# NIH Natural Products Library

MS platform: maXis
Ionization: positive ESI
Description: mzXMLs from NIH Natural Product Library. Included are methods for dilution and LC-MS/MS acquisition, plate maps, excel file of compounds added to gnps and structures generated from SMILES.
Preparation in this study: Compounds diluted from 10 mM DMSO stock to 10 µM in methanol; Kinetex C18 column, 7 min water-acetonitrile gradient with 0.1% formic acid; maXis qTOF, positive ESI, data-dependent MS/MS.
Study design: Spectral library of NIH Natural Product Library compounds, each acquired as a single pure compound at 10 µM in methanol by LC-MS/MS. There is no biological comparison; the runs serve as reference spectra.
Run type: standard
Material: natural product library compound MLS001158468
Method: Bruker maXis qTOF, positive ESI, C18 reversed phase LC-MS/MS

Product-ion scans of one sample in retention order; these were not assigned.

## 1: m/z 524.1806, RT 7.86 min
peak_mz: [105.069, 107.081, 111.085, 137.060, 153.082, 159.026, 183.065, 184.887, 227.199, 252.876, 264.107, 283.156, 371.160, 431.925, 467.937, 481.291, 521.299, 522.598]
rel: [43, 55, 34, 40, 54, 42, 34, 100, 39, 41, 43, 33, 34, 33, 35, 43, 34, 57]

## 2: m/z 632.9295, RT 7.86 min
peak_mz: [184.889, 226.963, 237.133, 243.952, 248.132, 253.069, 264.155, 266.144, 284.172, 293.172, 319.194, 319.221, 331.868, 477.321, 546.398, 598.872, 610.078, 611.401]
rel: [74, 37, 35, 39, 70, 35, 34, 65, 35, 100, 37, 35, 45, 55, 34, 34, 42, 44]

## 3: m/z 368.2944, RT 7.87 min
peak_mz: [184.891, 202.098, 203.118, 248.838, 267.000, 311.161, 321.148, 324.308, 324.742, 326.887, 353.122]
rel: [61, 93, 100, 63, 72, 80, 61, 43, 44, 89, 61]

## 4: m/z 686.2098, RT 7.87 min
peak_mz: [129.987, 135.015, 151.963, 158.966, 173.075, 190.895, 288.875, 310.940, 313.268, 344.077, 346.796, 347.798, 443.999, 489.425, 504.881, 571.708, 683.446, 683.581]
rel: [54, 51, 62, 65, 57, 49, 56, 52, 52, 52, 48, 49, 52, 63, 74, 68, 100, 63]

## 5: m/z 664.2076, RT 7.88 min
peak_mz: [104.124, 120.985, 121.018, 158.961, 196.097, 226.951, 269.866, 328.259, 379.268, 439.215, 446.978, 479.246, 575.335, 628.437, 630.420, 661.470, 662.440, 662.472]
rel: [62, 60, 60, 57, 65, 100, 58, 74, 60, 66, 60, 68, 58, 62, 60, 65, 83, 71]

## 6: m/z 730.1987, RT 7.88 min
peak_mz: [130.989, 158.961, 173.100, 184.887, 226.108, 227.137, 232.130, 273.183, 282.146, 284.169, 560.322, 642.417, 664.948, 670.417, 672.471, 727.490, 728.002, 728.498]
rel: [24, 18, 18, 17, 18, 28, 20, 18, 26, 17, 17, 22, 19, 21, 17, 49, 54, 100]

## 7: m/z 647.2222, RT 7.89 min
peak_mz: [121.011, 137.016, 144.097, 158.965, 180.104, 207.140, 241.113, 256.136, 280.151, 319.207, 320.147, 365.264, 474.282, 532.267, 535.331, 586.421, 644.406, 645.474]
rel: [67, 43, 35, 48, 38, 57, 85, 48, 38, 36, 75, 39, 41, 44, 59, 43, 100, 54]

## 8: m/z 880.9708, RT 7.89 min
peak_mz: [116.051, 128.144, 162.123, 172.114, 209.086, 229.141, 252.885, 286.029, 301.889, 330.177, 471.103, 472.106, 473.104, 474.100, 475.093, 486.343, 553.814, 612.873]
rel: [15, 12, 11, 38, 12, 10, 10, 16, 11, 12, 100, 33, 52, 22, 20, 10, 10, 14]

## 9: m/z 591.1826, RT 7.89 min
peak_mz: [203.146, 222.110, 229.087, 252.878, 293.061, 310.323, 349.124, 367.131, 478.280, 479.261, 487.323, 509.287, 529.410, 533.384, 554.381, 584.932, 588.345, 589.422]
rel: [32, 32, 42, 67, 40, 32, 29, 31, 27, 100, 29, 39, 27, 30, 30, 44, 30, 46]

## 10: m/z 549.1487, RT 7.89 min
peak_mz: [121.077, 137.060, 166.060, 183.071, 219.118, 224.039, 226.956, 256.994, 267.146, 293.172, 294.179, 349.195, 378.207, 379.221, 434.174, 481.265, 482.322, 489.313]
rel: [52, 62, 92, 59, 60, 53, 53, 52, 48, 49, 51, 49, 49, 68, 69, 100, 58, 81]

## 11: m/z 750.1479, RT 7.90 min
peak_mz: [189.161, 331.144, 335.067, 387.209, 521.217, 523.219, 631.428, 639.280, 654.326, 655.312, 693.346, 694.349, 695.348, 696.347, 709.380, 710.380, 711.379, 712.382]
rel: [4, 4, 4, 6, 3, 4, 4, 3, 4, 5, 19, 11, 12, 3, 100, 47, 50, 21]

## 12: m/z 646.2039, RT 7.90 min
peak_mz: [119.088, 121.016, 153.008, 216.140, 226.954, 234.148, 256.124, 280.160, 320.151, 472.264, 474.268, 584.392, 586.416, 587.414, 642.926, 643.427, 643.922, 644.408]
rel: [18, 19, 16, 16, 19, 21, 23, 22, 31, 24, 31, 27, 24, 17, 100, 34, 20, 96]

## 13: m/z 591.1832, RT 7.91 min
peak_mz: [184.893, 248.232, 252.881, 279.158, 310.333, 318.858, 320.193, 367.128, 388.863, 390.100, 419.226, 477.148, 479.254, 481.278, 528.454, 562.276, 565.405, 589.405]
rel: [45, 44, 100, 45, 44, 44, 39, 75, 39, 63, 42, 37, 84, 38, 37, 42, 42, 77]

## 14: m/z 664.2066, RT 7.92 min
peak_mz: [121.009, 158.973, 192.913, 199.096, 226.942, 309.286, 311.294, 321.198, 345.774, 419.230, 560.942, 587.389, 598.877, 608.599, 621.427, 627.888, 628.866, 661.486]
rel: [39, 42, 36, 38, 41, 44, 100, 42, 39, 41, 53, 39, 37, 36, 71, 46, 44, 42]

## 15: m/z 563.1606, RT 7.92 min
peak_mz: [121.066, 133.065, 151.074, 161.063, 179.071, 180.073, 197.080, 208.145, 239.094, 279.076, 391.207, 392.211, 448.263, 451.226, 503.332, 505.339, 560.393, 561.388]
rel: [18, 45, 73, 27, 79, 17, 100, 21, 23, 21, 25, 21, 28, 35, 56, 17, 34, 73]

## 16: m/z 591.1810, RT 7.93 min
peak_mz: [128.920, 177.083, 184.884, 221.016, 310.309, 341.391, 399.149, 461.258, 479.252, 480.267, 487.296, 487.383, 543.613, 555.421, 588.402, 588.408, 589.409, 589.421]
rel: [40, 36, 36, 36, 49, 36, 39, 70, 100, 53, 38, 39, 42, 37, 93, 55, 68, 58]

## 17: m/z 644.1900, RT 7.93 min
peak_mz: [121.014, 122.012, 137.009, 234.152, 235.167, 274.138, 280.150, 320.147, 362.153, 363.163, 391.310, 461.180, 472.263, 478.320, 534.292, 584.388, 586.412, 642.421]
rel: [12, 10, 11, 28, 10, 10, 12, 29, 10, 9, 13, 9, 16, 11, 11, 17, 10, 100]

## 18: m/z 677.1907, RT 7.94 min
peak_mz: [205.093, 233.077, 235.126, 255.913, 261.079, 352.135, 389.219, 506.304, 543.316, 562.371, 589.436, 591.365, 613.363, 617.399, 618.404, 620.404, 642.419, 675.472]
rel: [35, 34, 31, 29, 31, 30, 31, 32, 30, 32, 36, 40, 35, 100, 33, 38, 62, 47]

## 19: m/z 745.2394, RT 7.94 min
peak_mz: [251.087, 379.222, 389.274, 491.343, 551.366, 571.255, 573.326, 625.450, 635.380, 653.318, 663.489, 685.473, 686.475, 693.350, 709.377, 742.527, 743.509, 743.574]
rel: [21, 21, 9, 13, 11, 8, 8, 9, 9, 9, 11, 27, 10, 15, 100, 10, 18, 9]

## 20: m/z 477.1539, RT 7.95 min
peak_mz: [96.888, 107.055, 125.060, 153.055, 154.052, 177.038, 193.047, 253.066, 254.070, 292.162, 321.048, 349.205, 365.193, 366.195, 367.194, 417.303, 474.381, 475.279]
rel: [9, 9, 10, 100, 19, 11, 9, 17, 11, 9, 9, 13, 98, 21, 10, 16, 9, 13]

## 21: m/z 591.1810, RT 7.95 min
peak_mz: [120.852, 134.115, 145.099, 174.131, 177.091, 353.185, 366.162, 369.150, 375.251, 461.253, 479.255, 480.265, 481.262, 488.346, 554.357, 555.384, 559.830, 589.402]
rel: [36, 31, 28, 30, 29, 32, 34, 31, 46, 41, 100, 46, 30, 32, 33, 36, 32, 42]

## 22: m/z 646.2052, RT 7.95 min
peak_mz: [166.100, 205.084, 216.139, 223.097, 235.134, 241.108, 244.134, 262.144, 280.153, 298.148, 414.259, 474.284, 532.288, 534.302, 584.392, 586.410, 587.409, 644.408]
rel: [24, 70, 29, 100, 28, 37, 25, 61, 50, 26, 56, 51, 27, 36, 34, 97, 42, 72]

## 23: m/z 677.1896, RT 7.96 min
peak_mz: [139.027, 279.083, 393.158, 418.228, 435.182, 439.335, 477.310, 505.275, 565.301, 613.388, 617.415, 617.483, 618.401, 631.364, 642.420, 643.441, 674.464, 675.454]
rel: [35, 46, 74, 32, 35, 33, 48, 57, 42, 41, 89, 32, 33, 33, 100, 35, 67, 57]

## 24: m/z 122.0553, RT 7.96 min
peak_mz: [106.066, 107.072, 108.072]
rel: [68, 100, 30]

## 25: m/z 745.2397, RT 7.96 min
peak_mz: [189.089, 205.084, 223.097, 249.166, 277.151, 315.060, 353.237, 379.222, 380.232, 487.171, 575.364, 685.469, 686.464, 687.481, 693.343, 709.379, 742.519, 743.530]
rel: [11, 21, 10, 13, 13, 9, 9, 16, 9, 9, 8, 24, 22, 19, 33, 100, 9, 9]

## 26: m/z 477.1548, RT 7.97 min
peak_mz: [118.050, 153.055, 154.057, 157.142, 171.061, 193.049, 219.141, 235.063, 240.847, 253.069, 283.196, 305.181, 365.193, 366.192, 366.242, 385.291, 471.824, 475.397]
rel: [6, 100, 13, 6, 16, 8, 8, 8, 6, 15, 6, 10, 77, 19, 6, 6, 6, 8]

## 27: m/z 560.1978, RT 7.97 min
peak_mz: [107.049, 163.110, 179.071, 190.123, 197.080, 236.131, 254.140, 276.118, 303.158, 305.175, 388.243, 446.250, 447.284, 448.266, 498.355, 500.368, 501.373, 558.373]
rel: [17, 23, 32, 44, 93, 34, 24, 17, 18, 30, 64, 64, 17, 56, 17, 100, 27, 86]

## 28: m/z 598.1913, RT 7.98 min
peak_mz: [112.128, 135.045, 162.100, 188.103, 203.055, 237.013, 268.967, 329.233, 329.378, 371.160, 421.254, 424.118, 496.220, 526.712, 554.864, 555.375, 595.749, 596.400]
rel: [59, 65, 68, 79, 75, 61, 57, 100, 57, 53, 63, 53, 66, 82, 66, 62, 62, 89]

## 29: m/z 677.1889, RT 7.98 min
peak_mz: [184.882, 185.886, 190.087, 239.126, 348.176, 365.180, 470.761, 505.273, 506.281, 565.311, 613.360, 613.864, 617.398, 618.409, 621.427, 642.904, 642.944, 675.464]
rel: [60, 50, 61, 57, 49, 52, 51, 100, 65, 54, 52, 49, 88, 72, 56, 62, 56, 87]

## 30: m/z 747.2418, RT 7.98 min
peak_mz: [177.092, 205.086, 251.093, 269.093, 331.145, 401.192, 487.189, 598.393, 631.427, 653.310, 687.477, 693.349, 694.352, 695.347, 709.377, 710.381, 711.382, 745.497]
rel: [2, 8, 6, 2, 3, 2, 3, 3, 3, 5, 3, 19, 6, 6, 100, 30, 14, 2]

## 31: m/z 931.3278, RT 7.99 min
peak_mz: [122.099, 162.007, 323.115, 329.242, 367.210, 371.164, 392.308, 394.432, 473.165, 477.319, 478.320, 560.433, 725.624, 756.548, 817.587, 870.760, 871.592, 929.682]
rel: [18, 18, 19, 21, 14, 21, 14, 18, 16, 100, 51, 15, 14, 17, 14, 14, 16, 22]

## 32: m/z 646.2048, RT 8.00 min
peak_mz: [153.053, 154.004, 218.015, 234.152, 244.140, 262.146, 280.152, 392.218, 472.298, 474.286, 534.293, 535.303, 586.402, 587.414, 643.428, 643.924, 644.090, 644.399]
rel: [45, 58, 42, 48, 54, 64, 100, 46, 50, 96, 59, 45, 62, 50, 56, 59, 44, 76]

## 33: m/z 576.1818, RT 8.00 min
peak_mz: [144.077, 156.947, 161.093, 166.093, 207.177, 271.152, 298.342, 353.130, 408.344, 425.320, 449.920, 465.249, 483.373, 505.942, 507.357, 571.618, 573.392, 573.975]
rel: [58, 62, 69, 75, 65, 62, 60, 55, 53, 83, 56, 95, 69, 77, 83, 75, 100, 58]

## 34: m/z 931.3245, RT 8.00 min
peak_mz: [153.054, 171.064, 173.070, 305.169, 365.194, 366.196, 417.299, 477.317, 478.321, 479.106, 479.324, 760.501, 872.629, 929.657]
rel: [18, 7, 2, 5, 6, 3, 8, 100, 37, 5, 7, 2, 2, 2]

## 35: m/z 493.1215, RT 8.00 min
peak_mz: [107.046, 135.011, 147.007, 170.929, 180.091, 184.885, 188.871, 204.083, 208.882, 276.776, 298.232, 319.794, 357.165, 378.439, 385.182, 411.382, 419.279, 453.303]
rel: [81, 60, 77, 92, 88, 94, 56, 88, 67, 33, 79, 73, 63, 100, 73, 71, 54, 46]

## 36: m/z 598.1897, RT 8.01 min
peak_mz: [158.963, 168.076, 182.901, 184.893, 192.924, 213.080, 274.061, 288.023, 358.200, 374.754, 446.389, 476.196, 477.109, 498.218, 556.403, 563.377, 595.337, 595.403]
rel: [81, 95, 95, 66, 84, 71, 69, 67, 79, 79, 79, 100, 81, 67, 67, 74, 100, 100]

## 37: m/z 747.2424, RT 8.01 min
peak_mz: [205.084, 251.091, 252.090, 315.058, 333.067, 387.207, 463.230, 487.179, 491.166, 631.423, 653.313, 677.309, 693.347, 694.347, 709.379, 710.383, 710.627, 711.373]
rel: [3, 3, 2, 2, 2, 3, 3, 3, 2, 3, 5, 2, 19, 7, 100, 43, 2, 12]

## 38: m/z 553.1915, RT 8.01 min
peak_mz: [190.120, 191.924, 196.920, 208.135, 215.083, 232.088, 236.129, 296.334, 391.249, 391.283, 412.719, 438.285, 508.420, 545.346, 550.628, 551.353, 551.545, 551.617]
rel: [40, 42, 42, 49, 51, 41, 78, 40, 45, 91, 42, 42, 46, 43, 100, 43, 45, 75]

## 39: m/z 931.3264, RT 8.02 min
peak_mz: [125.060, 153.052, 171.066, 226.956, 305.086, 305.170, 323.115, 332.681, 352.801, 417.294, 455.145, 477.317, 478.318, 479.329, 479.425, 662.337, 928.659, 929.684]
rel: [6, 15, 10, 3, 3, 4, 3, 3, 2, 4, 3, 100, 35, 5, 3, 2, 2, 3]

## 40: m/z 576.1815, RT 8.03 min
peak_mz: [122.012, 122.100, 124.092, 177.107, 203.904, 306.834, 314.340, 371.159, 386.175, 460.827, 507.268, 518.473, 532.011, 541.389, 551.382, 573.439, 574.410, 574.456]
rel: [60, 79, 55, 56, 62, 69, 64, 74, 65, 67, 64, 55, 60, 57, 60, 90, 100, 49]

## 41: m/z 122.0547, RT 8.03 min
peak_mz: [104.047, 106.067, 107.070, 107.115, 108.074, 108.974, 112.936, 120.085]
rel: [30, 100, 87, 16, 42, 22, 11, 28]

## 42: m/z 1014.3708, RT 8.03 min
peak_mz: [132.986, 236.137, 288.290, 297.174, 314.121, 371.157, 388.165, 477.314, 477.346, 500.370, 558.378, 560.394, 561.397, 562.424, 563.366, 976.584, 1011.687, 1012.703]
rel: [12, 18, 12, 16, 12, 17, 13, 13, 12, 29, 14, 100, 47, 12, 15, 12, 16, 14]

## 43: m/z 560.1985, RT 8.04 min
peak_mz: [163.108, 179.071, 190.119, 191.131, 197.080, 216.096, 218.117, 232.134, 234.112, 236.126, 252.123, 281.296, 336.143, 388.244, 448.267, 500.368, 501.366, 503.331]
rel: [58, 46, 47, 53, 51, 56, 52, 71, 65, 77, 53, 47, 81, 83, 96, 100, 53, 50]

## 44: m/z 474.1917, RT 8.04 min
peak_mz: [116.052, 135.044, 153.055, 154.056, 171.066, 171.922, 172.117, 174.116, 175.105, 184.889, 208.132, 275.116, 304.277, 305.128, 305.166, 362.231, 365.194, 472.318]
rel: [25, 11, 45, 10, 36, 10, 100, 13, 19, 17, 14, 11, 12, 11, 18, 33, 25, 10]

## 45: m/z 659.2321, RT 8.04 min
peak_mz: [194.078, 205.135, 223.145, 224.147, 252.872, 269.153, 270.146, 333.142, 353.096, 353.213, 354.209, 417.270, 418.284, 435.220, 443.328, 577.458, 599.442, 600.432]
rel: [42, 66, 89, 42, 42, 97, 46, 55, 42, 69, 45, 100, 45, 60, 67, 55, 100, 54]

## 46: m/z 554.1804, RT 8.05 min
peak_mz: [97.100, 128.956, 153.052, 160.122, 210.078, 249.976, 280.160, 298.338, 305.963, 331.158, 333.207, 381.267, 391.280, 392.285, 443.284, 473.347, 550.624, 551.632]
rel: [33, 28, 33, 32, 29, 30, 31, 28, 30, 45, 31, 33, 100, 42, 31, 27, 28, 46]

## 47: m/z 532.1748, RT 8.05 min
peak_mz: [143.019, 158.956, 174.973, 184.894, 212.096, 282.316, 297.264, 302.052, 318.796, 320.143, 329.259, 329.299, 368.122, 455.331, 475.276, 477.300, 505.919, 529.370]
rel: [52, 70, 66, 100, 52, 70, 55, 56, 95, 55, 56, 87, 70, 61, 62, 55, 75, 62]

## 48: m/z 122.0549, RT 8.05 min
peak_mz: [106.064, 107.071, 108.076, 114.056]
rel: [80, 100, 54, 35]

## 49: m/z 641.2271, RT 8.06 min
peak_mz: [121.015, 137.007, 155.018, 171.013, 223.143, 225.107, 226.965, 250.185, 311.158, 311.287, 365.192, 370.049, 373.272, 373.303, 454.690, 477.315, 478.317, 639.410]
rel: [23, 60, 35, 26, 30, 21, 22, 23, 22, 25, 23, 21, 21, 21, 21, 100, 31, 36]

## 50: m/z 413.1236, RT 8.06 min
peak_mz: [145.102, 164.856, 172.012, 175.948, 182.893, 189.014, 193.164, 198.916, 218.909, 222.985, 258.227, 261.763, 283.977, 301.142, 302.139, 366.169, 384.241, 411.292]
rel: [46, 49, 52, 59, 48, 82, 45, 49, 60, 54, 51, 57, 47, 100, 85, 51, 48, 63]

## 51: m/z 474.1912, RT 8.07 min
peak_mz: [97.063, 116.053, 125.060, 153.062, 166.088, 171.065, 172.116, 174.113, 189.081, 222.009, 233.001, 233.089, 251.112, 253.062, 284.027, 362.227, 365.191, 389.200]
rel: [12, 49, 26, 13, 15, 12, 100, 12, 14, 14, 12, 13, 12, 12, 15, 50, 26, 12]

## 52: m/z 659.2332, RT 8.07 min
peak_mz: [139.123, 202.825, 223.142, 224.146, 229.134, 269.146, 270.150, 334.128, 335.270, 353.207, 354.207, 381.292, 382.265, 510.383, 577.450, 599.441, 600.446, 657.439]
rel: [64, 32, 57, 41, 46, 100, 30, 43, 41, 51, 30, 87, 37, 31, 31, 93, 30, 53]

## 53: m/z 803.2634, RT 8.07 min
peak_mz: [171.006, 189.015, 301.139, 302.140, 413.265, 414.268, 415.268]
rel: [3, 4, 16, 2, 100, 27, 4]

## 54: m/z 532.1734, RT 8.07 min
peak_mz: [111.980, 123.118, 129.989, 149.019, 224.990, 226.947, 233.186, 263.171, 278.729, 290.972, 329.251, 333.167, 445.279, 473.251, 491.280, 495.297, 495.305, 529.386]
rel: [42, 49, 51, 58, 49, 42, 46, 44, 45, 47, 47, 47, 42, 46, 43, 100, 68, 43]

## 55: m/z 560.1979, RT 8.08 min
peak_mz: [162.963, 172.071, 173.079, 184.895, 198.114, 242.843, 278.148, 301.136, 316.128, 336.193, 446.252, 478.322, 498.359, 501.383, 517.928, 542.996, 557.425, 558.363]
rel: [42, 37, 100, 41, 35, 35, 37, 43, 37, 38, 58, 34, 34, 49, 47, 38, 41, 51]

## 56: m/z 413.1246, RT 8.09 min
peak_mz: [171.006, 172.005, 183.820, 186.806, 189.015, 190.019, 191.027, 239.102, 263.286, 264.039, 301.141, 302.141, 303.177, 308.020, 340.201, 343.144, 371.159, 411.348]
rel: [28, 8, 9, 9, 100, 10, 7, 11, 8, 7, 60, 56, 9, 7, 9, 7, 8, 9]

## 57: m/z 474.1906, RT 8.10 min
peak_mz: [116.052, 172.068, 172.114, 173.114, 174.116, 178.091, 184.886, 222.119, 248.083, 249.068, 301.136, 305.133, 362.208, 362.218, 365.210, 413.273, 471.344, 472.327]
rel: [80, 31, 100, 39, 29, 25, 29, 25, 24, 89, 27, 36, 29, 33, 26, 24, 30, 35]

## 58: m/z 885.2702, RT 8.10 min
peak_mz: [261.142, 279.075, 301.137, 315.152, 329.245, 413.265, 414.267, 433.693, 453.710, 495.298, 495.405, 496.301, 497.302, 514.262, 686.316, 710.382, 881.590, 882.619]
rel: [4, 4, 8, 4, 6, 41, 26, 4, 4, 100, 4, 36, 11, 4, 4, 6, 5, 4]

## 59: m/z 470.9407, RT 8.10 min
peak_mz: [116.054, 117.051, 120.843, 129.989, 145.135, 148.846, 172.114, 173.033, 173.121, 237.977, 249.072, 289.037, 301.139, 305.124, 360.212, 361.194, 362.184, 469.335]
rel: [100, 14, 18, 15, 18, 15, 86, 16, 15, 14, 22, 14, 14, 14, 25, 38, 24, 15]

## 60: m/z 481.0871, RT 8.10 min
peak_mz: [97.027, 98.034, 170.998, 189.016, 225.062, 279.115, 301.139, 302.144, 303.139, 305.180, 361.023, 413.259, 413.828, 415.295, 419.309, 456.151, 478.327, 479.315]
rel: [28, 36, 36, 85, 49, 35, 55, 78, 37, 32, 37, 100, 30, 30, 30, 29, 70, 33]

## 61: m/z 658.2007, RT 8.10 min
peak_mz: [121.068, 145.094, 201.129, 204.140, 219.140, 228.137, 246.151, 247.155, 274.142, 292.153, 310.168, 314.133, 426.257, 486.286, 538.378, 598.408, 599.411, 600.415]
rel: [36, 25, 65, 25, 32, 29, 70, 26, 100, 98, 28, 38, 42, 34, 26, 100, 46, 31]

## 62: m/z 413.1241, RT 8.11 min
peak_mz: [105.024, 171.004, 172.008, 186.882, 189.016, 207.025, 209.147, 286.027, 287.001, 287.146, 291.095, 301.140, 302.144, 322.855, 346.245, 353.355, 411.310, 411.350]
rel: [34, 29, 26, 26, 82, 34, 40, 29, 30, 35, 26, 100, 75, 29, 28, 40, 31, 43]

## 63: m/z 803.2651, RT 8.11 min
peak_mz: [171.004, 189.016, 301.140, 302.143, 413.266, 414.270, 415.270]
rel: [2, 5, 12, 3, 100, 23, 4]

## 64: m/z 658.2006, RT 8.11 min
peak_mz: [201.129, 219.133, 228.139, 229.124, 246.146, 247.161, 256.133, 274.142, 292.154, 293.158, 310.166, 314.138, 374.157, 426.260, 486.285, 538.390, 546.301, 598.406]
rel: [30, 45, 61, 26, 60, 26, 32, 100, 82, 38, 48, 26, 27, 51, 54, 37, 39, 92]

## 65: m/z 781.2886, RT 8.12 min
peak_mz: [122.099, 189.014, 228.025, 279.161, 288.013, 301.141, 302.138, 338.306, 377.112, 391.280, 392.286, 393.297, 400.328, 413.266, 414.269, 415.272, 777.568, 779.504]
rel: [2, 4, 2, 3, 2, 10, 4, 2, 2, 70, 23, 4, 2, 100, 31, 8, 2, 4]

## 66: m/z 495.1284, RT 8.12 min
peak_mz: [102.085, 123.941, 143.005, 145.016, 165.097, 182.955, 184.885, 217.114, 226.953, 242.292, 249.180, 261.246, 364.781, 408.763, 447.285, 493.293, 493.324, 493.564]
rel: [50, 50, 47, 49, 45, 48, 45, 49, 74, 48, 59, 51, 44, 40, 40, 43, 100, 47]

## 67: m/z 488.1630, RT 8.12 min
peak_mz: [106.103, 151.870, 160.112, 219.083, 243.970, 294.299, 299.188, 305.118, 315.181, 331.191, 361.186, 379.210, 408.787, 485.342, 485.382, 486.331, 486.363, 486.394]
rel: [75, 71, 78, 71, 100, 82, 69, 88, 86, 80, 82, 73, 67, 82, 75, 69, 88, 75]

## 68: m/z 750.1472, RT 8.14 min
peak_mz: [269.100, 333.068, 387.213, 391.281, 487.180, 521.221, 631.424, 653.317, 655.310, 693.346, 694.354, 695.346, 696.351, 709.380, 710.383, 711.379, 712.382, 713.378]
rel: [3, 2, 3, 3, 4, 3, 3, 4, 2, 23, 11, 9, 5, 100, 48, 52, 16, 4]

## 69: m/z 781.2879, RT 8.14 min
peak_mz: [129.996, 137.037, 258.899, 279.153, 301.144, 302.142, 318.773, 321.162, 374.858, 386.183, 391.283, 392.286, 413.265, 414.269, 415.263, 572.392, 777.623, 779.578]
rel: [6, 6, 6, 8, 10, 13, 6, 6, 6, 6, 61, 28, 100, 22, 7, 8, 6, 6]

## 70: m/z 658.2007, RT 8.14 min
peak_mz: [147.120, 173.062, 184.884, 200.144, 201.134, 228.138, 229.122, 246.146, 256.133, 274.141, 275.149, 292.157, 310.158, 314.137, 374.160, 486.283, 546.309, 598.400]
rel: [42, 33, 34, 72, 51, 70, 42, 100, 38, 99, 46, 88, 67, 75, 50, 58, 73, 92]

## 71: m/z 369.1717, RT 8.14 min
peak_mz: [97.129, 99.046, 109.030, 126.939, 127.037, 128.043, 129.042, 177.192, 184.885, 185.985, 250.820, 251.028, 283.267, 292.748, 329.238, 339.258, 366.071, 367.157]
rel: [41, 98, 35, 54, 100, 40, 43, 51, 27, 34, 28, 49, 38, 45, 35, 41, 29, 34]

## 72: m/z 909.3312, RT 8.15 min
peak_mz: [107.969, 158.956, 226.954, 333.240, 342.249, 371.162, 388.192, 392.900, 393.271, 432.927, 477.214, 516.485, 531.350, 537.388, 538.402, 572.396, 609.808, 906.645]
rel: [48, 40, 100, 45, 42, 47, 40, 50, 49, 51, 44, 43, 42, 65, 92, 45, 42, 50]

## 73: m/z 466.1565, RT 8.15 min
peak_mz: [107.969, 129.991, 131.090, 153.094, 158.966, 184.893, 213.004, 214.987, 225.047, 228.130, 284.817, 289.139, 294.893, 306.297, 313.131, 327.100, 428.079, 463.295]
rel: [68, 100, 51, 70, 59, 55, 70, 61, 54, 43, 65, 43, 48, 57, 55, 39, 88, 70]

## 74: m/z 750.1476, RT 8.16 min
peak_mz: [251.090, 301.043, 387.213, 391.282, 487.185, 631.426, 653.317, 693.351, 694.352, 695.345, 696.352, 709.380, 710.380, 711.381, 712.382, 713.385, 747.504, 748.509]
rel: [3, 2, 3, 2, 3, 3, 5, 12, 12, 11, 4, 100, 50, 50, 21, 3, 4, 3]
